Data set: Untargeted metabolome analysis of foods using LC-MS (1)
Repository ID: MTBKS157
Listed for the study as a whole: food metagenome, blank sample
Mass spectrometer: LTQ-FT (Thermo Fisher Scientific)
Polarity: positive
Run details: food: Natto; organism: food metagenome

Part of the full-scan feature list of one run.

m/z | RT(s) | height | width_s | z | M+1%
830.430 | 3040 | 1.3e5 | 25 | - | -
665.461 | 3043 | 1.1e6 | 22 | 1 | 39
463.255 | 3043 | 3.8e5 | 22 | - | -
579.135 | 3043 | 3.5e5 | 22 | - | -
831.962 | 3043 | 3.3e5 | 51 | 2 | 97
959.516 | 3043 | 3.2e5 | 22 | - | -
878.688 | 3043 | 2.6e5 | 23 | - | -
879.087 | 3043 | 2.3e5 | 17 | - | -
1295.642 | 3043 | 2.1e5 | 22 | 1 | 55
1207.573 | 3043 | 2.0e5 | 47 | - | -
875.994 | 3043 | 2.0e5 | 46 | 2 | 61
622.365 | 3043 | 1.7e5 | 15 | - | -
576.376 | 3043 | 1.5e5 | 28 | - | -
561.125 | 3043 | 1.3e5 | 28 | - | -
462.297 | 3048 | 7.6e5 | 23 | 1 | 26
1337.647 | 3048 | 7.2e5 | 20 | 1 | 63
867.563 | 3048 | 4.6e5 | 18 | - | -
737.391 | 3048 | 3.3e5 | 20 | - | -
604.292 | 3048 | 1.8e5 | 16 | 2 | 72
650.303 | 3048 | 1.5e5 | 22 | - | -
609.146 | 3052 | 3.6e5 | 28 | 1 | 26
631.328 | 3052 | 2.5e5 | 18 | - | -
751.429 | 3052 | 1.6e5 | 18 | - | -
591.136 | 3052 | 1.6e5 | 27 | - | -
598.677 | 3052 | 1.3e5 | 28 | - | -
626.172 | 3052 | 1.3e5 | 48 | - | -
601.318 | 3056 | 2.5e5 | 16 | - | -
525.307 | 3056 | 2.4e5 | 31 | 1 | 43
811.307 | 3059 | 2.3e5 | 16 | - | -
530.334 | 3059 | 2.0e5 | 20 | - | -
975.520 | 3062 | 8.5e5 | 27 | 1 | 60
693.358 | 3062 | 2.9e5 | 20 | 1 | 44
1251.608 | 3064 | 1.1e6 | 23 | 2 | 123
729.455 | 3064 | 6.5e5 | 15 | 1 | 47
992.418 | 3064 | 5.8e5 | 23 | 1 | 57
661.430 | 3064 | 3.4e5 | 20 | 1 | 38
271.060 | 3064 | 2.8e5 | 18 | - | -
688.345 | 3064 | 2.3e5 | 18 | - | -
448.281 | 3064 | 2.0e5 | 32 | - | -
772.497 | 3064 | 1.9e5 | 15 | - | -
1150.073 | 3068 | 6.0e5 | 15 | 1 | 40
622.414 | 3068 | 4.4e5 | 13 | 1 | 38
724.402 | 3068 | 2.0e5 | 15 | - | -
606.390 | 3068 | 1.7e5 | 15 | - | -
376.187 | 3068 | 1.5e5 | 15 | - | -
829.454 | 3068 | 1.4e5 | 27 | 1 | 54
406.234 | 3071 | 3.9e5 | 17 | - | -
654.390 | 3071 | 2.1e5 | 22 | - | -
1126.674 | 3075 | 9.2e5 | 16 | - | -
563.831 | 3075 | 3.5e5 | 21 | - | -
527.381 | 3075 | 3.0e5 | 19 | - | -
598.672 | 3075 | 1.7e5 | 27 | 3 | 113
505.339 | 3079 | 1.3e6 | 29 | 1 | 29
590.392 | 3079 | 5.9e5 | 26 | 1 | 32
834.480 | 3079 | 4.7e5 | 21 | - | -
454.234 | 3079 | 2.1e5 | 17 | - | -
876.487 | 3079 | 1.4e5 | 50 | - | -
1221.629 | 3083 | 6.9e5 | 14 | 1 | 63
450.307 | 3083 | 3.5e5 | 22 | - | -
613.844 | 3083 | 1.9e5 | 22 | - | -
843.093 | 3083 | 1.7e5 | 243 | - | -
1105.543 | 3083 | 1.6e5 | 14 | - | -
1091.562 | 3088 | 5.0e5 | 22 | - | -
689.345 | 3088 | 2.0e5 | 34 | 3 | 87
501.307 | 3093 | 5.1e5 | 27 | 1 | 25
832.460 | 3093 | 3.5e5 | 25 | - | -
450.203 | 3093 | 2.0e5 | 25 | - | -
964.822 | 3093 | 1.4e5 | 107 | - | -
706.326 | 3098 | 3.3e5 | 29 | 2 | 78
702.883 | 3098 | 2.1e5 | 23 | 2 | 91
1039.193 | 3098 | 1.9e5 | 24 | - | -
539.323 | 3098 | 1.5e5 | 27 | - | -
606.349 | 3098 | 1.3e5 | 13 | - | -
406.234 | 3100 | 7.9e5 | 17 | 1 | 26
1039.533 | 3100 | 1.6e5 | 31 | 1 | 39
819.386 | 3104 | 8.9e5 | 19 | 1 | 50
1032.534 | 3104 | 1.6e5 | 12 | - | -
888.008 | 3104 | 1.4e5 | 22 | 2 | 152
660.230 | 3106 | 5.5e5 | 18 | 1 | 36
783.454 | 3106 | 4.3e5 | 17 | 1 | 45
1119.560 | 3108 | 1.3e6 | 18 | 1 | 59
991.514 | 3108 | 1.1e6 | 17 | 1 | 53
1337.644 | 3108 | 3.8e5 | 22 | 1 | 79
601.317 | 3108 | 3.0e5 | 20 | 1 | 31
959.523 | 3108 | 2.7e5 | 23 | - | -
591.282 | 3108 | 2.3e5 | 20 | 1 | 48
1228.601 | 3108 | 1.7e5 | 15 | 2 | 116
1113.065 | 3108 | 1.6e5 | 11 | - | -
1105.579 | 3110 | 1.2e6 | 22 | 1 | 58
997.373 | 3110 | 3.2e5 | 29 | 1 | 40
1156.082 | 3110 | 1.9e5 | 13 | 2 | 87
788.454 | 3110 | 1.5e5 | 13 | - | -
773.302 | 3113 | 1.4e5 | 12 | - | -
1179.586 | 3113 | 1.4e5 | 12 | 1 | 46
1191.584 | 3115 | 1.1e6 | 22 | 1 | 67
813.465 | 3115 | 5.5e5 | 19 | 1 | 48
1295.626 | 3117 | 2.6e5 | 15 | 1 | 85
1089.551 | 3117 | 2.0e5 | 17 | 1 | 53
989.498 | 3119 | 4.4e5 | 15 | 1 | 50
390.203 | 3119 | 1.6e5 | 20 | - | -
632.329 | 3119 | 1.6e5 | 20 | - | -
725.385 | 3119 | 1.3e5 | 29 | 1 | 66
1272.610 | 3121 | 2.8e5 | 20 | 2 | 115
651.305 | 3121 | 1.6e5 | 22 | - | -
392.218 | 3125 | 5.6e5 | 22 | 1 | 21
505.339 | 3125 | 4.7e5 | 27 | 1 | 32
1107.564 | 3128 | 3.8e5 | 31 | 1 | 61
379.124 | 3128 | 3.6e5 | 24 | 1 | 17
493.244 | 3128 | 2.6e5 | 15 | - | -
1362.660 | 3128 | 2.1e5 | 19 | - | -
1357.650 | 3128 | 1.8e5 | 18 | - | -
1014.615 | 3137 | 3.4e5 | 19 | - | -
566.295 | 3137 | 2.0e5 | 25 | - | -
1274.139 | 3137 | 1.5e5 | 22 | - | -
945.508 | 3140 | 2.6e5 | 18 | - | -
496.282 | 3140 | 1.9e5 | 15 | - | -
1395.665 | 3140 | 1.3e5 | 29 | - | -
734.318 | 3143 | 1.0e6 | 24 | 1 | 35
915.498 | 3143 | 5.0e5 | 18 | 1 | 57
503.254 | 3143 | 3.0e5 | 21 | - | -
655.476 | 3143 | 2.7e5 | 50 | 1 | 37
339.137 | 3147 | 7.7e5 | 28 | 1 | 16
675.446 | 3147 | 5.1e5 | 20 | 1 | 36
624.381 | 3147 | 1.8e5 | 33 | 1 | 34
635.301 | 3147 | 1.7e5 | 20 | - | -
591.283 | 3147 | 1.5e5 | 20 | - | -
783.456 | 3147 | 1.4e5 | 20 | - | -
1087.888 | 3147 | 1.4e5 | 13 | 3 | 174
663.282 | 3147 | 1.4e5 | 27 | - | -
539.323 | 3150 | 3.1e5 | 31 | 1 | 33
722.835 | 3150 | 1.6e5 | 9 | - | -
699.444 | 3150 | 1.3e5 | 17 | - | -
919.554 | 3153 | 9.1e5 | 16 | 1 | 57
813.465 | 3153 | 5.9e5 | 22 | 1 | 41
570.424 | 3153 | 3.3e5 | 22 | 1 | 32
1192.083 | 3153 | 3.1e5 | 16 | - | -
664.204 | 3153 | 3.0e5 | 23 | 1 | 37
602.393 | 3153 | 2.0e5 | 28 | - | -
949.242 | 3153 | 1.7e5 | 13 | - | -
406.234 | 3156 | 1.2e6 | 22 | 1 | 23
834.460 | 3156 | 2.7e5 | 21 | 2 | 113
1264.611 | 3160 | 2.1e5 | 12 | 2 | 118
651.304 | 3163 | 2.7e5 | 37 | 1 | 34
888.502 | 3165 | 2.6e5 | 17 | 2 | 100
1279.628 | 3165 | 2.2e5 | 21 | 1 | 76
706.838 | 3165 | 1.9e5 | 24 | 1 | 25
932.533 | 3165 | 1.6e5 | 76 | 2 | 94
656.345 | 3165 | 1.6e5 | 18 | - | -
417.118 | 3165 | 1.5e5 | 17 | - | -
613.850 | 3165 | 1.4e5 | 20 | - | -
636.376 | 3165 | 1.3e5 | 28 | - | -
1366.645 | 3168 | 4.5e5 | 15 | 2 | 133
1396.147 | 3168 | 3.3e5 | 14 | - | -
900.486 | 3168 | 2.3e5 | 18 | 3 | 131
1091.567 | 3168 | 2.2e5 | 32 | 1 | 62
670.326 | 3168 | 1.9e5 | 31 | 2 | 45
669.323 | 3171 | 7.4e5 | 23 | 2 | 71
1338.138 | 3171 | 7.2e5 | 17 | 2 | 211
669.491 | 3171 | 4.6e5 | 17 | 3 | 114
1351.233 | 3171 | 1.8e5 | 23 | - | -
670.494 | 3171 | 1.8e5 | 23 | - | -
1340.652 | 3171 | 1.5e5 | 23 | - | -
493.266 | 3174 | 2.3e5 | 20 | - | -
689.460 | 3174 | 2.0e5 | 36 | - | -
632.197 | 3178 | 6.3e5 | 21 | 1 | 38
392.218 | 3178 | 4.1e5 | 21 | 1 | 23
652.399 | 3178 | 3.7e5 | 19 | 2 | 61
845.489 | 3178 | 3.4e5 | 16 | - | -
945.507 | 3178 | 2.8e5 | 21 | - | -
1323.628 | 3178 | 2.4e5 | 23 | 1 | 69
1303.794 | 3178 | 2.3e5 | 19 | 1 | 77
234.116 | 3178 | 1.7e5 | 38 | - | -
898.013 | 3178 | 1.4e5 | 54 | - | -
783.455 | 3182 | 2.3e5 | 24 | - | -
762.368 | 3182 | 2.0e5 | 26 | - | -
1106.084 | 3182 | 2.0e5 | 17 | - | -
1061.559 | 3182 | 2.0e5 | 17 | 1 | 47
662.316 | 3182 | 1.7e5 | 19 | - | -
1161.574 | 3187 | 5.4e5 | 17 | - | -
758.944 | 3187 | 5.2e5 | 21 | 1 | 44
991.514 | 3187 | 4.1e5 | 25 | - | -
398.254 | 3187 | 2.0e5 | 21 | - | -
1075.568 | 3187 | 1.9e5 | 28 | - | -
1412.654 | 3187 | 1.6e5 | 17 | - | -
1163.588 | 3187 | 1.3e5 | 21 | - | -
544.350 | 3191 | 1.3e6 | 17 | 1 | 36
862.429 | 3191 | 9.7e5 | 21 | 1 | 53
799.438 | 3191 | 3.5e5 | 12 | - | -
630.219 | 3191 | 3.3e5 | 21 | 1 | 36
867.501 | 3191 | 3.2e5 | 29 | 1 | 50
1055.057 | 3191 | 3.2e5 | 16 | 2 | 125
799.772 | 3191 | 2.2e5 | 12 | - | -
592.259 | 3195 | 3.6e5 | 27 | 1 | 33
1465.974 | 3199 | 8.0e5 | 16 | - | -
608.361 | 3199 | 5.7e5 | 16 | 2 | 76
961.525 | 3199 | 4.4e5 | 20 | 2 | 120
584.439 | 3199 | 2.3e5 | 21 | - | -
741.743 | 3199 | 2.1e5 | 16 | 3 | 123
1014.419 | 3199 | 1.9e5 | 16 | - | -
771.438 | 3199 | 1.7e5 | 18 | 1 | 64
